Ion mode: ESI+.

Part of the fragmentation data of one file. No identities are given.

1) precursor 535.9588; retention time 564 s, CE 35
#m/z | I
323.1816 | 23
402.2239 | 21
416.2214 | 48
416.7227 | 24
480.7429 | 100
481.2441 | 57
488.3185 | 27
502.2755 | 23
502.6094 | 23
521.2831 | 22

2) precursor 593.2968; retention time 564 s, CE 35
#m/z | I
549.5989 | 20
549.9278 | 60
550.2613 | 42
555.6015 | 100
555.9358 | 80
556.2700 | 31
581.6178 | 54
581.9495 | 78
582.2822 | 47
587.6218 | 21

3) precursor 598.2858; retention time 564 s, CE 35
#m/z | I
559.9425 | 56
560.2765 | 49
564.2779 | 75
564.6118 | 62
583.6179 | 66
583.9510 | 58
586.9402 | 65
587.2722 | 52
588.2810 | 100
588.6154 | 83

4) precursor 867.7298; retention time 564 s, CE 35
#m/z | I
765.1970 | 25
792.0398 | 54
792.2062 | 70
792.3726 | 65
792.5394 | 41
819.0488 | 57
819.2151 | 85
819.3816 | 100
819.5479 | 79
819.7143 | 48

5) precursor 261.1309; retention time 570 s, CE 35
#m/z | I
237.9082 | 100
243.1012 | 7
243.2107 | 13
255.9187 | 78

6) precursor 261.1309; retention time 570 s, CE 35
#m/z | I
98.0965 | 11
112.0393 | 25
113.0425 | 16
130.0499 | 12
233.1644 | 13
237.9081 | 60
243.0879 | 100
243.1011 | 14
244.0792 | 69
255.9186 | 40

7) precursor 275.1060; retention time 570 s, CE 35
#m/z | I
98.0965 | 7
130.0498 | 5
177.0326 | 100
196.1119 | 7
252.8727 | 5

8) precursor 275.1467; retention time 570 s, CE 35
#m/z | I
196.1121 | 21
197.1155 | 6
214.9178 | 6
232.9278 | 5
252.8728 | 100
275.1468 | 5

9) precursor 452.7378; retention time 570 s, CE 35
#m/z | I
353.1817 | 66
436.9056 | 35
437.2383 | 30
439.4761 | 74
439.7253 | 90
439.9753 | 54
440.2254 | 23
443.7325 | 57
443.9806 | 100
444.2308 | 61

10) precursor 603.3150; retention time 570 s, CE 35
#m/z | I
258.1084 | 22
353.1819 | 31
548.2937 | 72
548.6273 | 62
548.9612 | 27
554.2968 | 24
554.6310 | 22
591.6371 | 100
591.9706 | 75
592.3043 | 35

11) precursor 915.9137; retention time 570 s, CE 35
#m/z | I
792.0396 | 50
792.2059 | 67
792.3724 | 58
819.0488 | 68
819.2150 | 100
819.3814 | 99
819.5476 | 68
867.7317 | 53
867.8971 | 57
868.0633 | 45

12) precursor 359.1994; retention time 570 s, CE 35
#m/z | I
187.1081 | 8
254.1609 | 100
255.1646 | 10
341.3043 | 4
343.1880 | 8

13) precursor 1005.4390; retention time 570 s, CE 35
#m/z | I
856.1896 | 11
856.3907 | 16
856.5910 | 19
927.9332 | 16
978.4546 | 40
978.7032 | 92
978.9525 | 100
979.2033 | 74
979.4526 | 38
979.7020 | 18

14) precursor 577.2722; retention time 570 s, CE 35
#m/z | I
219.1339 | 43
428.9685 | 30
446.9767 | 20
509.7270 | 52
510.2273 | 29
518.7322 | 31
550.2566 | 22
559.2613 | 100
559.7618 | 61
568.2678 | 37

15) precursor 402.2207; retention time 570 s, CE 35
#m/z | I
175.1184 | 19
288.2026 | 100
289.2058 | 14
349.8417 | 20
364.1891 | 16
367.8519 | 25
373.8553 | 11
393.2158 | 35
393.4653 | 28
393.7163 | 11

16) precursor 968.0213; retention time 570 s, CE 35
#m/z | I
877.1542 | 21
927.4252 | 21
927.6756 | 33
927.9245 | 37
928.1752 | 24
931.9280 | 53
932.1777 | 98
932.4269 | 100
932.6757 | 65
932.9273 | 38

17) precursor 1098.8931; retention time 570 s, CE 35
#m/z | I
950.2461 | 46
950.4451 | 63
950.6447 | 47
950.8454 | 34
982.6586 | 71
982.8564 | 100
983.0548 | 88
983.2545 | 57
1041.0764 | 41
1041.2747 | 40

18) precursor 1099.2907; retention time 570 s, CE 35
#m/z | I
950.2439 | 55
950.4434 | 63
950.6429 | 50
982.6564 | 75
982.8550 | 100
983.0535 | 100
983.2523 | 68
983.4513 | 41
1041.0734 | 46
1041.2737 | 44

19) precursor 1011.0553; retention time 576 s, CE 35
#m/z | I
646.3866 | 100
961.5095 | 57
981.0386 | 57
981.5399 | 51
989.0427 | 58
989.5438 | 62
993.5406 | 67
994.0372 | 70
996.0493 | 42
996.5512 | 51

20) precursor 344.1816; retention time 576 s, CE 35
#m/z | I
120.0656 | 7
284.2662 | 10
326.1708 | 100
327.1748 | 11
327.1992 | 11

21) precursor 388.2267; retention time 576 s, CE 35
#m/z | I
219.1336 | 37
287.1499 | 28
304.1765 | 100
305.1799 | 14
321.7077 | 10
335.7050 | 93
336.2066 | 35
371.2273 | 14
379.2212 | 70
379.7227 | 25

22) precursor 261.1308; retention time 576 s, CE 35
#m/z | I
219.8977 | 54
237.9082 | 100
243.1012 | 6
243.2106 | 9
255.9188 | 9

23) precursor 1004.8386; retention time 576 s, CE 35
#m/z | I
856.3922 | 20
856.5919 | 22
927.9327 | 16
947.0232 | 18
947.2224 | 17
978.4549 | 48
978.7040 | 98
978.9536 | 100
979.2038 | 68
979.4531 | 33

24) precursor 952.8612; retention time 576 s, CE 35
#m/z | I
846.8266 | 60
846.9699 | 67
847.1127 | 47
869.8343 | 58
869.9774 | 88
870.1206 | 100
870.2634 | 81
870.4069 | 66
911.7058 | 57
911.8488 | 66

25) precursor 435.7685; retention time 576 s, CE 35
#m/z | I
171.1127 | 22
172.0968 | 9
278.1784 | 10
341.7101 | 20
362.7394 | 9
363.2311 | 34
363.7328 | 12
371.7445 | 12
426.7630 | 100
427.2641 | 34

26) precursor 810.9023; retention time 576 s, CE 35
#m/z | I
469.2766 | 8
569.2310 | 100
570.2337 | 21
609.3349 | 6
696.3669 | 6
765.3520 | 97
766.3549 | 29
767.4095 | 15
785.4150 | 16
793.3894 | 6

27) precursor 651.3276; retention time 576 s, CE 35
#m/z | I
239.1137 | 65
350.1819 | 31
352.1975 | 100
353.2005 | 14
423.2346 | 77
597.2758 | 17
600.8029 | 17
624.8039 | 33
625.3048 | 18
642.3219 | 16

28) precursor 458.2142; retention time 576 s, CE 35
#m/z | I
155.0814 | 14
323.1962 | 15
343.3066 | 100
344.3100 | 21
406.8557 | 21
407.1899 | 15
421.3170 | 38
439.3278 | 67
440.2876 | 14
440.3311 | 21

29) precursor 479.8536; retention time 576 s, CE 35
#m/z | I
332.6633 | 48
397.1922 | 100
429.9100 | 46
458.2176 | 79
463.8493 | 54
463.9473 | 55
467.0537 | 58
467.2518 | 54
467.4551 | 46
473.0457 | 66

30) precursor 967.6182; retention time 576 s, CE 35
#m/z | I
910.0024 | 22
927.4247 | 23
927.6750 | 41
927.9253 | 33
928.1761 | 24
931.9293 | 48
932.1782 | 100
932.4276 | 86
932.6769 | 64
932.9281 | 34

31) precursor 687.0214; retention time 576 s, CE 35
#m/z | I
662.3424 | 21
662.6765 | 24
663.0104 | 16
666.3424 | 32
666.6760 | 38
667.0096 | 26
672.3459 | 97
672.6797 | 100
673.0137 | 54
673.3477 | 16

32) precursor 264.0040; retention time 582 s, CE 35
#m/z | I
135.0020 | 6
217.9981 | 28
223.8652 | 8
223.9066 | 10
236.0087 | 100
237.0024 | 8
239.9039 | 6
241.9009 | 7
241.9170 | 32
245.2260 | 18

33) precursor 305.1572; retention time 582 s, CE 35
#m/z | I
175.0340 | 11
176.0657 | 9
182.1175 | 100
183.1207 | 23
261.1310 | 10
275.1252 | 39
281.8745 | 9
287.1268 | 10
287.2369 | 20
305.1570 | 21

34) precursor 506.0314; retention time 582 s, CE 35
#m/z | I
401.2869 | 13
449.9141 | 18
450.2483 | 13
459.2458 | 100
459.9140 | 28
482.2530 | 22
482.5871 | 18
488.2570 | 30
488.3189 | 47
488.5905 | 23

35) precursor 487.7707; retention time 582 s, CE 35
#m/z | I
261.0899 | 13
342.1477 | 21
360.1583 | 22
388.2553 | 6
413.2213 | 16
441.2163 | 55
442.2194 | 11
445.2765 | 100
446.2795 | 19
459.2268 | 17

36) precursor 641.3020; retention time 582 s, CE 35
#m/z | I
404.2131 | 21
412.1456 | 32
505.2611 | 100
506.2637 | 20
531.2188 | 21
559.2145 | 37
577.2246 | 11
604.3298 | 40
623.2904 | 49
623.7903 | 35

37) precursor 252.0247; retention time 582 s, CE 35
#m/z | I
229.0086 | 100
230.0120 | 6

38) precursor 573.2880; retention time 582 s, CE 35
#m/z | I
229.1182 | 14
245.0767 | 14
318.1657 | 10
344.1449 | 10
425.9641 | 21
450.2267 | 14
500.7508 | 11
514.7480 | 100
515.2493 | 50
515.7495 | 10

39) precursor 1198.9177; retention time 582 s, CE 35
#m/z | I
992.0538 | 46
992.2518 | 57
992.4506 | 51
1024.4648 | 72
1024.6630 | 99
1024.8617 | 100
1025.0605 | 70
1082.8818 | 68
1083.0819 | 74
1083.2823 | 62

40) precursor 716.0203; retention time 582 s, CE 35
#m/z | I
437.7169 | 36
630.3208 | 67
684.3392 | 57
684.5394 | 100
684.7394 | 98
684.9396 | 70
685.1396 | 42
698.6800 | 23
698.8474 | 28
706.3368 | 55

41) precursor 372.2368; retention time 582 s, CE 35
#m/z | I
172.0967 | 6
278.1781 | 5
332.7049 | 7
341.7101 | 28
342.2123 | 9
354.2259 | 19
354.7274 | 8
363.2313 | 100
363.7326 | 32
364.2338 | 5

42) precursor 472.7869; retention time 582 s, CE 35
#m/z | I
171.1128 | 16
315.1968 | 10
342.2021 | 18
378.7286 | 11
400.2498 | 40
400.7509 | 16
408.7629 | 11
433.2654 | 11
463.7814 | 100
464.2824 | 38

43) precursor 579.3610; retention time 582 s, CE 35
#m/z | I
342.2019 | 6
476.3067 | 5
485.3032 | 14
485.8043 | 5
493.8157 | 11
494.3184 | 5
548.8344 | 10
570.3554 | 100
570.8562 | 52
571.3575 | 12

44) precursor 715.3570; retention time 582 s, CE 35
#m/z | I
239.1138 | 49
350.1821 | 33
352.1976 | 100
353.2008 | 15
423.2347 | 83
424.2377 | 15
642.3219 | 21
664.8323 | 15
688.8327 | 24
689.3343 | 15

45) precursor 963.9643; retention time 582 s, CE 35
#m/z | I
860.4629 | 17
898.4276 | 24
899.4297 | 9
906.4519 | 14
906.9531 | 15
922.9611 | 9
923.4604 | 11
931.9668 | 100
932.4671 | 96
932.9674 | 41

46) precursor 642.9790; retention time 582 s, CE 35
#m/z | I
267.1087 | 21
430.7345 | 20
439.7398 | 14
481.7157 | 46
482.2174 | 19
483.2556 | 24
588.3239 | 15
621.6458 | 100
621.9798 | 92
622.3141 | 49

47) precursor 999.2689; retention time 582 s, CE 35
#m/z | I
854.0535 | 77
854.2193 | 74
902.7358 | 70
919.0248 | 69
919.2248 | 75
951.4285 | 93
951.8363 | 68
959.6413 | 74
959.8403 | 100
960.0400 | 82

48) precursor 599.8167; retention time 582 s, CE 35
#m/z | I
539.2707 | 15
560.3302 | 18
563.2862 | 22
563.7887 | 15
579.3095 | 20
579.5602 | 29
583.5657 | 98
583.8163 | 100
584.0665 | 79
584.3178 | 29

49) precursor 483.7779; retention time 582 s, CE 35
#m/z | I
154.0863 | 9
172.0969 | 25
263.1601 | 43
285.1422 | 8
342.2018 | 8
352.7011 | 41
353.2025 | 12
398.2328 | 100
398.7342 | 37
399.2369 | 6

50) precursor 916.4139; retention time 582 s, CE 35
#m/z | I
792.0391 | 48
792.2059 | 65
792.3732 | 46
819.0484 | 80
819.2147 | 100
819.3816 | 88
819.5477 | 60
867.7313 | 50
867.8971 | 56
868.0627 | 51

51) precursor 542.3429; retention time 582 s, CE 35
#m/z | I
171.1128 | 5
448.2840 | 12
448.7862 | 6
456.7973 | 7
511.8159 | 9
512.3159 | 5
533.3369 | 100
533.8382 | 47
534.3389 | 10

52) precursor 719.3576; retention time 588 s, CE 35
#m/z | I
253.1295 | 19
409.2304 | 21
522.3143 | 17
609.3462 | 50
680.3833 | 56
681.3861 | 19
701.3474 | 14
701.8427 | 22
710.3518 | 100
710.8523 | 48

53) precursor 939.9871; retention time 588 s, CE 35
#m/z | I
655.3038 | 49
745.8889 | 47
802.4307 | 81
802.9320 | 69
839.9467 | 52
840.4479 | 46
857.9501 | 37
866.4602 | 100
866.9608 | 98
867.4616 | 37

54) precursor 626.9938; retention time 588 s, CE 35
#m/z | I
201.0869 | 24
258.1084 | 23
554.6265 | 21
560.3002 | 56
560.6346 | 47
577.9759 | 100
578.3098 | 96
578.6440 | 54
615.3177 | 25
615.6500 | 22

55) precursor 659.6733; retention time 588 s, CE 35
#m/z | I
383.1799 | 29
557.2983 | 40
569.2315 | 81
570.2344 | 21
571.3142 | 23
597.8277 | 44
598.3283 | 30
606.8330 | 100
607.3342 | 73
607.8355 | 26

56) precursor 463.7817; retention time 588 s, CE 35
#m/z | I
171.1127 | 15
172.0967 | 9
306.1915 | 8
391.2444 | 29
391.7456 | 11
399.7570 | 8
400.2517 | 10
415.2547 | 11
454.7760 | 100
455.2772 | 42

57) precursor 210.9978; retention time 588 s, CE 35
#m/z | I
62.9818 | 100

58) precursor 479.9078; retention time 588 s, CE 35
#m/z | I
297.1191 | 24
340.6953 | 26
404.7245 | 50
406.4683 | 21
412.1460 | 21
461.2665 | 56
461.7680 | 27
467.9002 | 100
468.2334 | 94
468.5666 | 41

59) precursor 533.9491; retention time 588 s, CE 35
#m/z | I
472.7375 | 50
480.9193 | 68
481.2530 | 45
484.2473 | 41
484.5827 | 32
489.1475 | 75
490.2510 | 88
490.5851 | 60
496.2546 | 100
496.5890 | 69

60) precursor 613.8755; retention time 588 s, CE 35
#m/z | I
428.7116 | 16
586.7928 | 18
586.9597 | 17
593.9657 | 12
598.4653 | 47
598.6321 | 100
598.7989 | 96
598.9654 | 72
599.1309 | 37
599.2989 | 23

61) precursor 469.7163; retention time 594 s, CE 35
#m/z | I
339.9225 | 11
371.0073 | 13
375.6583 | 6
438.6978 | 7
439.1934 | 5
447.7030 | 100
448.2042 | 40
448.7052 | 9
460.7107 | 13
461.2084 | 7

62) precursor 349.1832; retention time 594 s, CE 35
#m/z | I
251.1252 | 10
305.1571 | 13
319.0122 | 25
323.0037 | 18
327.0175 | 13
331.0121 | 13
331.1867 | 15
332.1959 | 12
337.0228 | 23
349.1831 | 100

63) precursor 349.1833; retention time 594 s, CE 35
#m/z | I
221.0912 | 2
255.0433 | 3
305.1569 | 12
325.8705 | 2
349.1828 | 100

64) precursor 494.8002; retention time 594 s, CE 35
#m/z | I
400.7416 | 8
409.2546 | 6
421.7706 | 6
422.2629 | 12
422.7643 | 5
430.7760 | 9
464.2731 | 6
485.7945 | 100
486.2958 | 44
486.7972 | 10

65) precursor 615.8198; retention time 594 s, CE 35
#m/z | I
484.2456 | 31
500.2455 | 58
503.2822 | 35
557.2800 | 66
558.3071 | 100
558.8077 | 53
566.2851 | 90
566.7866 | 44
606.8141 | 33
607.3082 | 53

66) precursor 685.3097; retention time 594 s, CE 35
#m/z | I
219.1339 | 7
571.3194 | 100
617.7643 | 21
618.2619 | 18
626.7694 | 31
627.2710 | 18
667.2989 | 9
667.7956 | 12
676.3037 | 30
676.8049 | 11

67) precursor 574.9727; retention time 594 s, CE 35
#m/z | I
363.1706 | 51
419.7127 | 60
483.7423 | 100
484.2435 | 48
530.3033 | 42
531.2731 | 90
531.6058 | 92
531.9391 | 49
540.2845 | 80
540.7863 | 44

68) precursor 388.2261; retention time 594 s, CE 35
#m/z | I
172.0968 | 6
294.1676 | 9
315.1972 | 5
315.6888 | 100
316.1902 | 25
316.6920 | 4
324.2022 | 8
379.2205 | 59
379.7221 | 18
380.2244 | 4

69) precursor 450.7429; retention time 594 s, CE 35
#m/z | I
187.1438 | 100
188.1473 | 8
215.1387 | 71
216.1423 | 6
330.1656 | 97
331.1690 | 13
343.6766 | 20
344.1783 | 6
413.2267 | 8
441.7372 | 5

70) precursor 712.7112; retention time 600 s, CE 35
#m/z | I
462.2809 | 17
481.2752 | 36
516.2477 | 18
544.3155 | 13
664.3388 | 14
698.3347 | 13
700.7037 | 48
701.0340 | 100
701.3676 | 82
701.7005 | 37

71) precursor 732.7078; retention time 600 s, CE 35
#m/z | I
251.1501 | 18
695.0122 | 35
695.3465 | 39
695.6806 | 22
711.3741 | 92
711.7082 | 100
712.0423 | 53
712.3765 | 21
721.0286 | 19
721.3619 | 18

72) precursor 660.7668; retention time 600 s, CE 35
#m/z | I
602.2269 | 20
602.7277 | 13
611.2320 | 18
629.7479 | 22
630.2493 | 14
638.7534 | 21
642.7552 | 19
643.2550 | 15
651.7609 | 100
652.2618 | 54

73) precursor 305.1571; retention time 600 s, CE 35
#m/z | I
145.0489 | 18
182.1169 | 100
183.1204 | 22
245.1380 | 22
261.1304 | 28
276.8966 | 33
281.8755 | 37
282.9715 | 20
287.1267 | 42
305.1569 | 79

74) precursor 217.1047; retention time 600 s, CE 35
#m/z | I
126.0913 | 28
155.0701 | 16
170.0963 | 14
170.1175 | 36
176.9718 | 35
189.1023 | 16
194.9739 | 79
198.1125 | 100
200.0916 | 23
200.1281 | 54

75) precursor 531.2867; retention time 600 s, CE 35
#m/z | I
348.1216 | 21
388.2553 | 10
419.1954 | 12
429.1798 | 9
445.2764 | 100
446.2796 | 19
447.1901 | 69
448.1933 | 12
516.3134 | 79
517.3161 | 17

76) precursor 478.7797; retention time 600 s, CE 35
#m/z | I
155.0802 | 39
254.1489 | 100
339.2383 | 49
367.2331 | 55
413.2317 | 38
422.2366 | 16
454.2654 | 20
456.1878 | 17
469.7731 | 34
470.2728 | 24

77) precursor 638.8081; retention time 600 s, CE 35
#m/z | I
277.0852 | 6
295.0958 | 5
481.1596 | 16
569.2922 | 20
586.3191 | 12
620.7971 | 7
621.2942 | 9
629.8023 | 100
630.3032 | 54
630.8039 | 12

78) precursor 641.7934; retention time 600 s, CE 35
#m/z | I
219.1339 | 26
565.2430 | 21
565.7397 | 18
574.2483 | 64
574.7483 | 41
583.2535 | 31
583.7549 | 18
623.7824 | 100
624.2828 | 69
624.7830 | 18

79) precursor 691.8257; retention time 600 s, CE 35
#m/z | I
377.1664 | 29
577.2827 | 42
580.7811 | 21
602.2776 | 22
640.3112 | 16
645.3042 | 50
645.8017 | 45
654.3090 | 100
654.8108 | 48
682.8204 | 21

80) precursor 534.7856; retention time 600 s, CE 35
#m/z | I
353.2229 | 11
471.8959 | 18
472.2302 | 13
485.9263 | 15
509.6051 | 11
525.7799 | 47
526.0281 | 100
526.2777 | 84
526.5279 | 42
526.7781 | 17

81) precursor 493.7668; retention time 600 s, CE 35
#m/z | I
157.1335 | 44
185.1284 | 100
401.7061 | 64
428.2192 | 66
429.1954 | 44
459.2670 | 63
471.2561 | 80
471.7576 | 39
484.7613 | 54
485.2546 | 77

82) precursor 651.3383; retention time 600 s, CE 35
#m/z | I
485.2717 | 60
500.2455 | 49
557.2797 | 38
592.8167 | 70
593.8239 | 86
594.3258 | 40
606.8139 | 100
607.3154 | 54
629.2878 | 57
642.8263 | 40

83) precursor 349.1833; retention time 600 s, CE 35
#m/z | I
129.1020 | 4
175.0340 | 5
280.9616 | 5
302.1261 | 100
305.1565 | 16
320.9255 | 4
323.0884 | 4
325.8708 | 6
333.0904 | 25
349.1830 | 100

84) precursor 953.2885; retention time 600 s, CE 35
#m/z | I
846.8265 | 56
846.9702 | 72
847.1134 | 54
869.9775 | 83
870.1205 | 100
870.2636 | 85
870.4065 | 65
911.7055 | 60
911.8490 | 56
911.9918 | 57

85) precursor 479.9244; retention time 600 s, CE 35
#m/z | I
157.1336 | 100
185.1287 | 52
439.2187 | 7
456.2451 | 22
462.2407 | 13
464.9188 | 10
465.2525 | 10
468.2463 | 24
468.9146 | 4
472.8485 | 5

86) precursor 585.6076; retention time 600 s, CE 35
#m/z | I
508.2384 | 72
508.5728 | 60
514.2419 | 100
514.5761 | 70
514.9104 | 32
541.2613 | 26
547.2658 | 32
573.6002 | 65
573.9326 | 69
574.2659 | 44

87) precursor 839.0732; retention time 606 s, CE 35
#m/z | I
811.0595 | 32
811.3934 | 35
811.7281 | 22
815.3923 | 12
821.0627 | 79
821.3967 | 100
821.7310 | 61
822.0650 | 25
827.0658 | 15
827.3997 | 19

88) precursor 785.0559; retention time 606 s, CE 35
#m/z | I
483.2201 | 25
619.3039 | 19
656.3619 | 26
676.3300 | 36
693.3567 | 100
694.3596 | 34
744.3697 | 24
750.0411 | 51
750.3755 | 64
750.7097 | 35

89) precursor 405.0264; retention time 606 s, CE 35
#m/z | I
175.1187 | 11
201.1468 | 6
210.0868 | 5
288.2027 | 100
289.2063 | 14
377.4557 | 4
394.4600 | 7
394.7104 | 8
397.8221 | 4

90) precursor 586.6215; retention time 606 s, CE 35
#m/z | I
464.2504 | 9
482.2608 | 18
562.9417 | 10
563.2838 | 21
563.7869 | 9
565.2880 | 100
565.6221 | 76
565.9563 | 34
566.2907 | 8
569.2932 | 8

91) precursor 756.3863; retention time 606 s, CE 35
#m/z | I
251.1503 | 14
380.1928 | 17
718.6916 | 25
719.0258 | 28
719.3597 | 18
735.0538 | 80
735.3876 | 100
735.7215 | 62
736.0556 | 25
745.0416 | 13

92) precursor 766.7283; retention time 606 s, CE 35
#m/z | I
655.8565 | 20
694.3591 | 24
694.6935 | 25
719.8861 | 19
731.3718 | 30
731.7066 | 16
737.0453 | 100
737.3794 | 98
737.7134 | 53
738.0471 | 19

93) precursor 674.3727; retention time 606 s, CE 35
#m/z | I
416.2498 | 46
530.8038 | 92
531.3053 | 47
549.7879 | 37
616.3511 | 100
616.6853 | 93
617.0199 | 43
623.8433 | 56
624.3452 | 33
646.3890 | 77

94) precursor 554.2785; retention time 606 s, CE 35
#m/z | I
242.1498 | 39
398.7316 | 41
405.9872 | 58
437.1811 | 39
441.2760 | 72
455.2735 | 82
455.7750 | 38
481.7157 | 100
482.2174 | 51
542.9333 | 35

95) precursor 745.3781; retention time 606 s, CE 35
#m/z | I
428.2501 | 23
532.2725 | 24
636.8248 | 35
661.3146 | 24
663.3377 | 29
663.8377 | 23
672.3427 | 44
672.8443 | 32
701.3824 | 100
702.3855 | 32

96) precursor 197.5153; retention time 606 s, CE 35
#m/z | I
72.0810 | 19
149.0233 | 25
156.0478 | 30
169.1336 | 53
175.0346 | 24
179.0016 | 41
179.1178 | 22
180.1019 | 27
186.0072 | 30
195.0126 | 100

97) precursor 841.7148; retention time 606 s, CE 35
#m/z | I
766.0227 | 61
766.1896 | 75
766.3557 | 71
766.5220 | 46
792.8655 | 26
793.0322 | 73
793.1984 | 97
793.3646 | 100
793.5311 | 72
793.6981 | 48

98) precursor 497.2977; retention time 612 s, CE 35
#m/z | I
267.1488 | 29
268.1523 | 5
295.1437 | 10
350.2287 | 100
350.7301 | 33
351.2313 | 5
423.7629 | 5
474.3031 | 12

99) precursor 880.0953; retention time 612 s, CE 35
#m/z | I
542.2634 | 13
582.7913 | 28
583.2885 | 20
591.7971 | 66
592.2977 | 24
719.8435 | 14
726.4151 | 34
728.8496 | 100
729.3511 | 68
729.8522 | 33

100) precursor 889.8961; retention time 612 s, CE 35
#m/z | I
766.1890 | 57
766.3555 | 48
793.0319 | 75
793.1981 | 100
793.3644 | 92
793.5309 | 70
841.7147 | 51
841.8808 | 56
845.9983 | 58
846.1981 | 62

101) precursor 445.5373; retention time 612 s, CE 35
#m/z | I
185.0553 | 35
203.0658 | 21
231.0608 | 49
346.0877 | 36
374.1982 | 37
413.1665 | 18
429.7142 | 100
430.2154 | 47
433.5300 | 21
433.8604 | 27

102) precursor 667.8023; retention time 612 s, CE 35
#m/z | I
538.7229 | 31
539.2240 | 16
552.7212 | 100
552.7733 | 17
553.2223 | 49
588.2576 | 39
588.7584 | 22
602.2545 | 76
602.7555 | 43
658.7968 | 14

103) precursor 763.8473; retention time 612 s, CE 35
#m/z | I
344.1084 | 28
415.1455 | 49
486.1826 | 34
585.2775 | 25
592.2960 | 28
663.8069 | 28
677.8043 | 100
678.3056 | 59
685.2781 | 34
713.3725 | 31

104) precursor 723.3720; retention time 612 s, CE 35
#m/z | I
481.7158 | 32
560.3293 | 36
603.8453 | 69
604.3467 | 44
642.9786 | 45
643.3129 | 40
643.6469 | 23
702.0389 | 96
702.3730 | 100
702.7072 | 58

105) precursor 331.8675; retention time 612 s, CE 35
#m/z | I
120.0807 | 25
226.1548 | 6
264.9606 | 10
267.1490 | 100
268.1525 | 17
295.1439 | 45
296.1473 | 8
304.9529 | 7
313.2731 | 10
314.0839 | 8

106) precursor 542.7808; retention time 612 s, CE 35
#m/z | I
435.2502 | 36
437.1809 | 42
463.9473 | 89
464.2816 | 33
472.9447 | 100
473.2790 | 82
491.9518 | 38
492.2865 | 30
525.6342 | 23
534.9658 | 29

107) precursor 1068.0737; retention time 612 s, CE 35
#m/z | I
919.0241 | 52
919.2247 | 67
919.4242 | 56
919.6249 | 33
951.4362 | 73
951.6350 | 100
951.8346 | 88
952.0346 | 62
1009.8552 | 44
1010.0536 | 40

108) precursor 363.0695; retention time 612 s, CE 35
#m/z | I
142.9385 | 5
243.1202 | 100
244.1235 | 7
283.1126 | 36
340.0237 | 7
344.1714 | 8

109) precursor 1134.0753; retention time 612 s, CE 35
#m/z | I
1093.0725 | 7
1093.5702 | 13
1094.0699 | 10
1094.5697 | 4
1102.0778 | 81
1102.5778 | 100
1103.0782 | 54
1103.5791 | 13

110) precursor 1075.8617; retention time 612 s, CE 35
#m/z | I
926.6140 | 35
926.8137 | 46
927.0132 | 40
959.0265 | 73
959.2247 | 100
959.4234 | 90
959.6224 | 64
959.8218 | 38
1017.4447 | 42
1017.6432 | 45

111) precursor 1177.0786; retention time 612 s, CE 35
#m/z | I
676.3290 | 35
693.3554 | 69
987.5111 | 32
996.0064 | 35
996.5080 | 40
1031.5251 | 47
1032.0264 | 49
1124.5571 | 75
1125.0582 | 100
1125.5596 | 60

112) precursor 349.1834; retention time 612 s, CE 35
#m/z | I
129.1022 | 15
175.0339 | 10
226.1545 | 9
280.8896 | 6
280.9617 | 7
300.6946 | 6
305.1570 | 16
323.0892 | 12
325.8715 | 6
349.1829 | 100

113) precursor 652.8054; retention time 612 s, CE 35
#m/z | I
226.1184 | 57
244.1290 | 20
337.1504 | 20
355.1608 | 28
389.2386 | 27
530.7703 | 80
531.2726 | 36
585.2514 | 38
643.7989 | 100
644.2995 | 54

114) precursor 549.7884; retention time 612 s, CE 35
#m/z | I
296.1501 | 44
324.1450 | 100
325.1483 | 15
435.1770 | 21
453.1876 | 9
472.7452 | 10
481.2586 | 9
488.3187 | 8
540.7826 | 41
541.2838 | 19

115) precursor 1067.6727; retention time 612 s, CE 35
#m/z | I
919.0260 | 44
919.2257 | 71
919.4251 | 60
919.6244 | 38
951.4371 | 55
951.6366 | 100
951.8349 | 91
952.0336 | 64
1009.8559 | 48
1010.0543 | 47

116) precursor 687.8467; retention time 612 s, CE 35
#m/z | I
328.1612 | 25
346.1716 | 21
417.2088 | 52
515.2850 | 23
516.2777 | 46
626.3141 | 19
643.3221 | 84
643.8231 | 53
644.3264 | 100
645.3299 | 21

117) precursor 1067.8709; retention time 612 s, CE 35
#m/z | I
919.0259 | 69
919.2250 | 83
919.4241 | 69
919.6236 | 43
951.4375 | 83
951.6357 | 100
951.8342 | 92
952.0331 | 63
1009.8553 | 42
1010.0539 | 41

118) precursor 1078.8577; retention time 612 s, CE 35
#m/z | I
929.8067 | 73
930.0067 | 83
930.2068 | 64
962.0197 | 53
962.2185 | 90
962.4178 | 100
962.6172 | 89
962.8173 | 75
963.0165 | 56
1020.8377 | 52
